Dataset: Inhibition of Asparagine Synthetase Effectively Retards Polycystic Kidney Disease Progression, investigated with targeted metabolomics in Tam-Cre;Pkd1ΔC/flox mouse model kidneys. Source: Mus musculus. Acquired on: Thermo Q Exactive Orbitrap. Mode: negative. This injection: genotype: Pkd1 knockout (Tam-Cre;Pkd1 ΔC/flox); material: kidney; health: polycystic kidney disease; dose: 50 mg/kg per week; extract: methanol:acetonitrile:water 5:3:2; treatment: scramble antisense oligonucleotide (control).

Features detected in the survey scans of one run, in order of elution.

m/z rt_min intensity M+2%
243.087 2.88 1.0e5 -
843.594 2.88 1.0e5 -
551.363 2.88 8.8e4 -
185.118 2.88 6.7e4 -
389.293 2.88 4.3e5 -
227.015 2.88 9.2e4 -
185.082 2.88 8.1e4 -
513.355 2.88 7.0e4 -
159.030 2.88 6.9e4 -
327.254 2.88 1.6e5 -
140.986 2.88 1.1e5 -
157.087 2.88 1.1e5 -
366.221 2.88 1.0e5 -
123.902 2.88 8.8e4 -
487.419 2.88 6.8e4 -
903.525 2.89 1.0e5 -
538.377 2.89 6.6e4 -
141.017 2.89 3.3e5 -
415.306 2.89 1.7e5 -
485.348 2.89 1.6e5 -
136.863 2.89 1.3e5 -
97.066 2.89 1.0e5 -
486.704 2.89 8.7e4 -
838.560 2.89 7.2e4 -
835.534 2.90 7.2e5 -
365.343 2.90 1.7e5 -
168.989 2.90 8.6e4 -
405.304 2.90 7.0e4 -
422.328 2.90 2.0e5 -
869.611 2.90 1.8e5 -
926.522 2.90 1.4e5 -
241.072 2.90 1.4e5 -
809.518 2.90 1.2e5 -
687.578 2.90 9.4e4 -
466.311 2.90 8.1e4 -
445.371 2.90 7.2e4 -
328.232 2.90 7.1e4 -
174.049 2.90 6.8e4 -
677.449 2.90 6.6e4 -
535.413 2.91 2.0e5 -
121.030 2.91 1.4e5 -
461.349 2.91 8.9e4 -
750.544 2.91 8.0e4 -
893.610 2.91 7.9e4 -
269.249 2.91 7.3e4 -
597.528 2.91 4.3e5 -
876.505 2.91 1.2e5 -
213.077 2.91 1.1e5 -
381.337 2.92 1.7e5 -
408.312 2.92 1.3e5 -
136.965 2.92 7.7e4 -
161.046 2.92 7.7e4 -
844.607 2.92 4.0e5 -
742.538 2.92 8.2e4 -
249.153 2.92 7.6e4 -
242.176 2.92 7.3e4 -
268.236 2.92 3.0e5 -
271.228 2.93 8.1e4 -
535.403 2.93 2.8e5 -
112.988 2.93 1.4e5 -
770.513 2.94 4.6e5 -
641.591 2.94 2.1e5 -
740.524 2.94 1.5e5 -
399.097 2.94 1.5e5 -
927.525 2.94 7.6e4 -
217.108 2.94 7.2e4 -
229.144 2.94 6.9e4 -
305.249 2.94 2.5e5 -
392.317 2.94 1.6e5 -
459.118 2.94 9.3e4 -
240.081 2.94 6.6e4 -
201.113 2.95 7.2e4 -
83.025 2.95 5.8e5 -
273.134 2.95 9.9e4 -
393.312 2.95 6.7e4 -
253.217 2.96 1.1e5 -
136.863 2.96 1.4e5 -
661.559 2.97 2.2e5 -
103.040 2.97 9.2e4 -
539.326 2.97 8.8e4 -
466.310 2.97 6.7e4 -
297.244 2.97 6.7e4 -
389.294 2.97 4.2e5 -
389.296 2.97 3.1e5 -
533.352 2.97 3.1e5 -
841.579 2.97 2.1e5 -
97.328 2.97 1.8e5 -
617.482 2.97 1.4e5 -
369.259 2.97 1.3e5 -
255.088 2.97 1.2e5 -
900.569 2.97 1.0e5 -
95.728 2.97 9.8e4 -
301.129 2.97 8.3e4 -
819.551 2.97 8.0e4 -
371.138 2.97 7.5e4 -
221.082 2.97 7.4e4 -
870.618 2.97 7.3e4 -
306.197 2.97 7.0e4 -
201.077 2.97 1.4e5 -
464.315 2.97 1.3e5 -
